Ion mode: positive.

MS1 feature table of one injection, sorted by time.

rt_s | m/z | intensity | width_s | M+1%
962 | 470.452 | 1.7e1 | 5 | -
963 | 646.618 | 6.6e1 | 18 | -
963 | 675.646 | 3.8e1 | 4 | -
963 | 583.596 | 3.3e1 | 8 | -
963 | 520.477 | 3.1e1 | 5 | -
963 | 182.189 | 2.8e1 | 8 | -
963 | 293.286 | 2.3e1 | 4 | -
963 | 136.027 | 2.0e1 | 2 | -
963 | 715.192 | 1.9e1 | 4 | -
964 | 548.512 | 5.2e1 | 7 | -
964 | 567.572 | 4.2e1 | 5 | -
964 | 140.993 | 4.1e1 | 9 | -
964 | 672.639 | 3.9e1 | 15 | -
964 | 615.547 | 3.3e1 | 6 | -
964 | 571.486 | 2.3e1 | 5 | -
964 | 484.496 | 2.1e1 | 6 | -
964 | 429.306 | 1.9e1 | 4 | -
964 | 529.525 | 1.0e1 | 3 | -
964 | 610.618 | 6.6e1 | 20 | -
964 | 536.515 | 6.3e1 | 17 | -
964 | 664.663 | 5.7e1 | 7 | -
964 | 563.518 | 4.2e1 | 4 | -
964 | 510.496 | 3.9e1 | 4 | -
964 | 575.532 | 3.3e1 | 12 | -
964 | 587.537 | 3.0e1 | 4 | -
964 | 101.506 | 1.3e1 | 9 | -
965 | 632.612 | 6.6e1 | 3 | -
965 | 601.541 | 3.0e1 | 6 | -
965 | 745.720 | 1.5e1 | 5 | -
965 | 170.099 | 1.2e1 | 8 | -
965 | 686.647 | 5.0e1 | 2 | -
965 | 534.499 | 4.7e1 | 5 | -
965 | 642.603 | 3.9e1 | 4 | -
965 | 551.533 | 3.6e1 | 6 | -
965 | 482.465 | 3.1e1 | 5 | -
965 | 541.554 | 3.0e1 | 7 | -
965 | 702.691 | 2.7e1 | 5 | -
965 | 102.090 | 1.8e1 | 6 | -
965 | 452.418 | 1.7e1 | 5 | -
966 | 638.659 | 6.1e1 | 6 | -
966 | 593.574 | 5.3e1 | 5 | -
966 | 631.589 | 5.0e1 | 10 | -
966 | 341.275 | 1.8e1 | 5 | -
966 | 751.525 | 1.0e1 | 4 | -
966 | 607.590 | 5.7e1 | 10 | -
966 | 384.345 | 2.3e1 | 3 | -
967 | 636.644 | 6.6e1 | 3 | 60
967 | 184.984 | 5.6e1 | 5 | -
967 | 565.540 | 5.1e1 | 4 | -
967 | 629.582 | 3.4e1 | 5 | -
967 | 509.490 | 2.5e1 | 4 | -
967 | 927.246 | 2.3e1 | 7 | -
967 | 407.333 | 2.2e1 | 8 | -
967 | 335.278 | 1.6e1 | 7 | -
967 | 632.602 | 6.6e1 | 4 | 65
967 | 581.570 | 5.3e1 | 4 | -
967 | 663.650 | 3.9e1 | 12 | -
967 | 182.964 | 2.5e1 | 6 | -
967 | 186.985 | 2.3e1 | 4 | -
967 | 528.545 | 2.2e1 | 5 | -
967 | 730.701 | 2.2e1 | 10 | -
967 | 479.432 | 1.7e1 | 5 | -
967 | 778.700 | 1.6e1 | 3 | -
968 | 582.596 | 6.5e1 | 3 | -
968 | 652.669 | 5.0e1 | 5 | -
968 | 570.595 | 3.6e1 | 4 | -
968 | 683.635 | 1.7e1 | 4 | -
968 | 124.085 | 1.6e1 | 7 | -
968 | 393.303 | 1.3e1 | 4 | -
968 | 105.952 | 1.1e1 | 5 | -
968 | 562.528 | 6.3e1 | 18 | -
968 | 569.585 | 4.0e1 | 4 | -
968 | 508.494 | 3.9e1 | 4 | -
968 | 589.551 | 3.9e1 | 5 | -
968 | 542.560 | 3.3e1 | 4 | -
968 | 718.703 | 2.6e1 | 5 | -
968 | 547.503 | 2.3e1 | 6 | -
968 | 102.126 | 2.1e1 | 11 | -
968 | 136.021 | 1.8e1 | 22 | -
968 | 513.526 | 1.6e1 | 3 | -
968 | 371.296 | 1.5e1 | 6 | -
968 | 717.560 | 1.4e1 | 5 | -
969 | 567.565 | 5.7e1 | 17 | -
969 | 600.548 | 4.2e1 | 3 | -
969 | 586.533 | 3.3e1 | 9 | -
969 | 503.434 | 1.7e1 | 6 | -
969 | 415.317 | 1.4e1 | 3 | -
969 | 664.654 | 5.0e1 | 4 | -
969 | 666.672 | 4.0e1 | 3 | -
969 | 673.626 | 3.7e1 | 8 | -
969 | 533.472 | 2.8e1 | 4 | -
969 | 429.316 | 2.2e1 | 7 | -
969 | 729.713 | 1.1e1 | 3 | -
970 | 646.616 | 6.4e1 | 10 | -
970 | 621.606 | 5.1e1 | 10 | -
970 | 510.496 | 4.6e1 | 7 | -
970 | 182.193 | 3.7e1 | 4 | -
970 | 399.310 | 3.2e1 | 11 | -
970 | 525.520 | 2.8e1 | 8 | -
970 | 736.660 | 1.8e1 | 8 | -
970 | 540.419 | 1.4e1 | 5 | -
970 | 602.556 | 6.4e1 | 5 | -
970 | 716.688 | 3.1e1 | 4 | -
970 | 653.679 | 2.6e1 | 5 | -
970 | 385.299 | 2.3e1 | 5 | -
970 | 245.885 | 1.6e1 | 4 | -
970 | 611.523 | 1.6e1 | 4 | -
970 | 100.008 | 1.3e1 | 8 | -
970 | 766.729 | 1.1e1 | 7 | -
971 | 678.681 | 5.2e1 | 13 | -
971 | 684.636 | 4.1e1 | 10 | -
971 | 380.338 | 2.1e1 | 4 | -
971 | 327.245 | 1.3e1 | 7 | -
971 | 522.502 | 5.1e1 | 21 | -
971 | 644.608 | 4.9e1 | 8 | -
971 | 319.298 | 4.7e1 | 3 | -
971 | 658.627 | 4.6e1 | 4 | -
971 | 184.987 | 4.2e1 | 9 | -
971 | 661.626 | 4.1e1 | 10 | -
971 | 337.333 | 3.9e1 | 4 | -
971 | 615.558 | 3.8e1 | 11 | -
971 | 523.493 | 3.4e1 | 4 | -
971 | 668.606 | 3.2e1 | 4 | -
971 | 693.703 | 2.8e1 | 4 | -
971 | 339.343 | 2.8e1 | 3 | -
971 | 102.092 | 1.4e1 | 4 | -
971 | 515.411 | 1.4e1 | 4 | -
972 | 540.543 | 5.8e1 | 22 | -
972 | 647.620 | 5.6e1 | 4 | -
972 | 579.553 | 5.5e1 | 9 | -
972 | 623.620 | 4.9e1 | 5 | -
972 | 560.520 | 4.6e1 | 3 | -
972 | 645.592 | 4.1e1 | 4 | -
972 | 182.187 | 3.4e1 | 6 | -
972 | 508.477 | 3.4e1 | 5 | -
972 | 694.735 | 2.1e1 | 5 | -
972 | 489.394 | 2.0e1 | 8 | -
972 | 223.988 | 1.9e1 | 6 | -
972 | 394.341 | 1.4e1 | 5 | -
972 | 105.957 | 1.1e1 | 5 | -
972 | 619.596 | 5.6e1 | 17 | -
972 | 406.331 | 5.1e1 | 31 | -
972 | 563.533 | 4.4e1 | 6 | -
972 | 102.131 | 2.3e1 | 8 | -
972 | 101.510 | 9.1e0 | 5 | -
973 | 565.551 | 5.4e1 | 6 | -
973 | 662.654 | 6.4e1 | 21 | -
973 | 652.654 | 6.2e1 | 4 | -
973 | 589.533 | 4.6e1 | 8 | -
973 | 561.511 | 3.3e1 | 6 | -
973 | 556.577 | 2.8e1 | 10 | -
973 | 422.374 | 1.7e1 | 5 | -
974 | 548.510 | 5.9e1 | 19 | -
974 | 593.583 | 5.2e1 | 9 | -
974 | 644.596 | 5.2e1 | 3 | -
974 | 145.957 | 1.9e1 | 10 | -
974 | 284.919 | 1.6e1 | 12 | -
974 | 550.532 | 6.4e1 | 4 | -
974 | 574.525 | 4.5e1 | 6 | -
974 | 559.488 | 2.9e1 | 3 | -
974 | 111.518 | 2.7e1 | 4 | -
974 | 584.471 | 1.9e1 | 5 | -
974 | 142.988 | 1.3e1 | 7 | -
975 | 674.653 | 5.5e1 | 4 | -
975 | 602.563 | 5.5e1 | 4 | -
975 | 663.639 | 4.4e1 | 7 | -
975 | 534.500 | 4.1e1 | 9 | -
975 | 508.487 | 3.4e1 | 9 | -
975 | 143.958 | 3.4e1 | 6 | -
975 | 140.993 | 2.0e1 | 3 | -
975 | 335.282 | 1.9e1 | 5 | -
975 | 147.936 | 1.1e1 | 3 | -
975 | 696.649 | 3.3e1 | 4 | -
975 | 542.563 | 3.2e1 | 3 | -
975 | 569.585 | 3.1e1 | 7 | -
975 | 182.965 | 2.5e1 | 6 | -
975 | 385.284 | 2.0e1 | 4 | -
976 | 605.575 | 6.0e1 | 24 | -
976 | 623.613 | 5.0e1 | 8 | -
976 | 522.493 | 4.8e1 | 7 | -
976 | 617.575 | 4.6e1 | 17 | -
976 | 642.582 | 4.2e1 | 4 | -
976 | 672.637 | 3.8e1 | 6 | -
976 | 537.527 | 3.7e1 | 6 | -
976 | 698.645 | 3.1e1 | 5 | -
976 | 639.662 | 2.5e1 | 5 | -
976 | 611.620 | 3.8e1 | 7 | -
976 | 494.463 | 2.9e1 | 7 | -
977 | 626.609 | 4.3e1 | 4 | -
977 | 601.534 | 3.6e1 | 4 | -
977 | 533.481 | 3.1e1 | 9 | -
977 | 657.610 | 2.8e1 | 7 | -
977 | 449.371 | 1.6e1 | 5 | -
977 | 512.513 | 4.8e1 | 11 | -
977 | 651.660 | 4.6e1 | 7 | -
977 | 628.592 | 3.8e1 | 4 | -
977 | 583.602 | 3.4e1 | 5 | -
977 | 357.267 | 2.9e1 | 3 | -
977 | 703.713 | 1.6e1 | 5 | -
978 | 610.623 | 6.1e1 | 6 | -
978 | 652.667 | 5.3e1 | 3 | -
978 | 663.655 | 4.5e1 | 9 | -
978 | 690.680 | 4.5e1 | 3 | -
978 | 547.485 | 3.5e1 | 4 | -
978 | 539.535 | 3.4e1 | 6 | -
978 | 570.470 | 3.2e1 | 4 | -
978 | 339.341 | 2.2e1 | 3 | -
978 | 616.568 | 6.6e1 | 14 | -
978 | 662.639 | 5.5e1 | 5 | -
978 | 680.683 | 4.6e1 | 7 | -
978 | 523.494 | 3.0e1 | 2 | -
978 | 613.529 | 2.4e1 | 4 | -
979 | 588.545 | 5.9e1 | 11 | -
979 | 577.553 | 4.5e1 | 6 | -
979 | 537.507 | 3.7e1 | 5 | -
979 | 336.318 | 3.4e1 | 13 | -
979 | 625.644 | 3.3e1 | 5 | -
979 | 516.437 | 1.4e1 | 4 | -
979 | 571.601 | 1.0e1 | 5 | -
979 | 524.517 | 5.7e1 | 14 | -
979 | 615.550 | 3.8e1 | 9 | -
979 | 713.678 | 1.7e1 | 3 | -
979 | 518.470 | 1.6e1 | 7 | -
980 | 609.605 | 6.1e1 | 24 | -
980 | 338.344 | 5.6e1 | 10 | -
980 | 638.659 | 5.3e1 | 4 | -
980 | 559.488 | 2.9e1 | 6 | -
980 | 650.648 | 6.6e1 | 6 | -
980 | 649.642 | 6.2e1 | 7 | -
980 | 706.714 | 3.0e1 | 4 | -
980 | 586.524 | 2.9e1 | 4 | -
980 | 500.504 | 1.8e1 | 3 | -
981 | 692.689 | 5.0e1 | 8 | -
981 | 656.599 | 4.3e1 | 12 | -
981 | 553.548 | 4.2e1 | 8 | -
981 | 546.496 | 3.9e1 | 6 | -
981 | 357.262 | 3.1e1 | 5 | -
981 | 679.452 | 2.1e1 | 3 | -
981 | 497.487 | 1.6e1 | 6 | -
981 | 483.461 | 1.3e1 | 4 | -
981 | 576.543 | 6.6e1 | 16 | -
981 | 554.561 | 6.5e1 | 26 | 50
981 | 638.646 | 5.7e1 | 9 | -
981 | 635.621 | 5.3e1 | 16 | -
981 | 565.538 | 4.6e1 | 7 | -
981 | 600.547 | 3.9e1 | 6 | -
981 | 671.613 | 3.4e1 | 3 | -
981 | 401.284 | 2.8e1 | 7 | -
981 | 498.502 | 2.7e1 | 7 | -
981 | 391.301 | 2.2e1 | 5 | -
981 | 111.521 | 2.1e1 | 8 | -
981 | 530.454 | 2.1e1 | 5 | -
981 | 440.359 | 1.9e1 | 6 | -
982 | 603.551 | 4.5e1 | 10 | -
982 | 182.188 | 4.4e1 | 8 | -
982 | 532.486 | 2.5e1 | 4 | -
982 | 637.642 | 4.6e1 | 5 | -
982 | 696.655 | 3.4e1 | 6 | -
982 | 139.987 | 3.3e1 | 10 | -
982 | 597.612 | 2.5e1 | 3 | -
982 | 141.981 | 1.8e1 | 5 | -
982 | 472.480 | 1.3e1 | 5 | -
982 | 359.239 | 1.3e1 | 6 | -
982 | 731.717 | 1.3e1 | 4 | -
983 | 664.664 | 6.0e1 | 12 | -
983 | 649.631 | 5.5e1 | 6 | -
983 | 522.506 | 4.1e1 | 4 | -
983 | 485.361 | 2.9e1 | 6 | -
983 | 528.548 | 2.7e1 | 4 | -
983 | 716.697 | 2.6e1 | 6 | -
983 | 705.705 | 2.5e1 | 4 | -
983 | 679.688 | 2.3e1 | 5 | -
983 | 674.641 | 6.4e1 | 3 | -
983 | 581.580 | 5.8e1 | 9 | -
983 | 652.651 | 5.7e1 | 7 | -
983 | 633.608 | 5.3e1 | 8 | -
983 | 628.575 | 4.9e1 | 6 | -
983 | 658.614 | 4.9e1 | 4 | -
983 | 629.565 | 4.6e1 | 10 | -
983 | 589.543 | 4.1e1 | 11 | -
983 | 549.508 | 3.7e1 | 6 | -
983 | 103.958 | 3.5e1 | 33 | -
983 | 535.486 | 3.1e1 | 4 | -
983 | 480.441 | 2.3e1 | 4 | -
983 | 487.353 | 2.2e1 | 4 | -
983 | 484.475 | 1.9e1 | 4 | -
983 | 182.962 | 1.5e1 | 7 | -
983 | 679.432 | 1.3e1 | 5 | -
984 | 595.588 | 6.5e1 | 15 | -
984 | 577.539 | 5.5e1 | 9 | -
984 | 642.588 | 4.3e1 | 4 | -
984 | 675.655 | 3.2e1 | 4 | -
984 | 336.309 | 2.7e1 | 6 | -
984 | 585.511 | 2.5e1 | 7 | -
984 | 609.595 | 5.5e1 | 11 | -
984 | 510.497 | 4.2e1 | 11 | -
984 | 688.670 | 3.5e1 | 3 | -
984 | 575.525 | 3.5e1 | 4 | -
984 | 313.235 | 2.5e1 | 4 | -
984 | 533.359 | 1.8e1 | 4 | -
985 | 554.555 | 6.2e1 | 4 | -
985 | 574.522 | 5.0e1 | 7 | -
985 | 146.981 | 4.8e1 | 42 | -
985 | 672.626 | 4.5e1 | 9 | -
985 | 701.650 | 3.9e1 | 4 | -
985 | 601.536 | 3.7e1 | 7 | -
985 | 537.520 | 3.1e1 | 6 | -
985 | 519.454 | 2.6e1 | 7 | -
985 | 705.539 | 2.4e1 | 3 | -
985 | 832.623 | 2.3e1 | 3 | -
985 | 837.596 | 2.1e1 | 5 | -
985 | 102.087 | 2.1e1 | 6 | -
985 | 591.555 | 5.6e1 | 11 | -
985 | 644.608 | 5.6e1 | 11 | -
985 | 184.989 | 3.1e1 | 6 | -
985 | 671.623 | 2.8e1 | 6 | -
985 | 339.342 | 2.0e1 | 4 | -
985 | 725.677 | 1.4e1 | 5 | -
985 | 928.252 | 1.3e1 | 6 | -
986 | 621.597 | 5.7e1 | 3 | -
986 | 593.583 | 5.6e1 | 11 | -
986 | 112.017 | 5.0e1 | 7 | -
986 | 561.508 | 3.3e1 | 3 | -
986 | 102.127 | 2.5e1 | 14 | -
986 | 598.507 | 2.2e1 | 4 | -
986 | 742.713 | 2.1e1 | 4 | -
986 | 545.480 | 2.0e1 | 7 | -
986 | 105.958 | 1.5e1 | 5 | -
986 | 111.517 | 1.3e1 | 4 | -
986 | 562.521 | 5.9e1 | 4 | -
986 | 534.496 | 4.4e1 | 16 | -
986 | 659.615 | 3.5e1 | 4 | -
986 | 547.507 | 3.2e1 | 7 | -
986 | 484.392 | 2.3e1 | 7 | -
986 | 500.524 | 1.6e1 | 3 | -
986 | 142.990 | 1.4e1 | 5 | -
986 | 422.325 | 1.1e1 | 4 | -
987 | 630.591 | 6.2e1 | 26 | -
987 | 579.559 | 5.0e1 | 15 | -
987 | 551.535 | 4.2e1 | 6 | -
987 | 793.542 | 2.1e1 | 4 | -
987 | 552.550 | 6.2e1 | 4 | -
987 | 625.629 | 4.2e1 | 11 | -
987 | 584.598 | 2.7e1 | 6 | -
987 | 399.314 | 2.5e1 | 5 | -
987 | 737.697 | 2.1e1 | 2 | -
987 | 445.312 | 2.0e1 | 6 | -
988 | 539.524 | 4.2e1 | 6 | -
988 | 670.609 | 3.7e1 | 6 | -
988 | 570.585 | 3.2e1 | 7 | -
988 | 140.995 | 2.2e1 | 8 | -
988 | 740.681 | 1.6e1 | 4 | -
988 | 652.665 | 5.5e1 | 4 | -
988 | 638.632 | 5.2e1 | 4 | -
988 | 562.532 | 4.9e1 | 4 | -
988 | 628.562 | 4.4e1 | 5 | -
988 | 587.524 | 3.6e1 | 9 | -
988 | 512.515 | 3.5e1 | 7 | -
988 | 313.242 | 2.5e1 | 3 | -
989 | 338.337 | 5.3e1 | 4 | -
989 | 678.670 | 4.8e1 | 8 | -
989 | 535.493 | 3.8e1 | 8 | -
989 | 583.584 | 3.7e1 | 3 | -
989 | 657.598 | 3.6e1 | 4 | -
989 | 669.618 | 3.2e1 | 5 | -
989 | 683.619 | 3.1e1 | 5 | -
989 | 611.189 | 2.9e1 | 3 | -
989 | 143.960 | 2.8e1 | 9 | -
989 | 384.347 | 2.2e1 | 6 | -
989 | 492.445 | 2.1e1 | 4 | -
989 | 746.554 | 1.6e1 | 5 | -
989 | 100.013 | 8.1e0 | 5 | -
989 | 646.613 | 5.8e1 | 3 | -
989 | 623.613 | 4.8e1 | 5 | -
989 | 647.626 | 4.7e1 | 4 | -
989 | 627.554 | 3.3e1 | 6 | -
989 | 528.403 | 1.9e1 | 2 | -
990 | 676.657 | 5.8e1 | 5 | 53
990 | 626.591 | 5.1e1 | 4 | -
990 | 603.552 | 4.7e1 | 5 | -
990 | 615.552 | 3.5e1 | 4 | -
990 | 357.261 | 3.3e1 | 5 | -
990 | 545.469 | 3.0e1 | 4 | -
990 | 685.649 | 2.4e1 | 3 | -
990 | 715.676 | 2.0e1 | 4 | -
990 | 573.527 | 1.7e1 | 4 | -
990 | 658.614 | 5.5e1 | 6 | -
990 | 526.524 | 4.4e1 | 6 | -
990 | 561.518 | 3.7e1 | 4 | -
990 | 521.472 | 3.5e1 | 4 | -
990 | 760.689 | 2.7e1 | 4 | -
990 | 507.462 | 2.3e1 | 7 | -
990 | 761.719 | 2.2e1 | 4 | -
990 | 336.307 | 2.0e1 | 4 | -
990 | 504.438 | 1.4e1 | 7 | -
990 | 489.329 | 1.3e1 | 6 | -
990 | 149.022 | 1.0e1 | 4 | -
991 | 636.630 | 6.0e1 | 6 | -
991 | 575.525 | 4.4e1 | 4 | -
991 | 718.700 | 4.1e1 | 4 | -
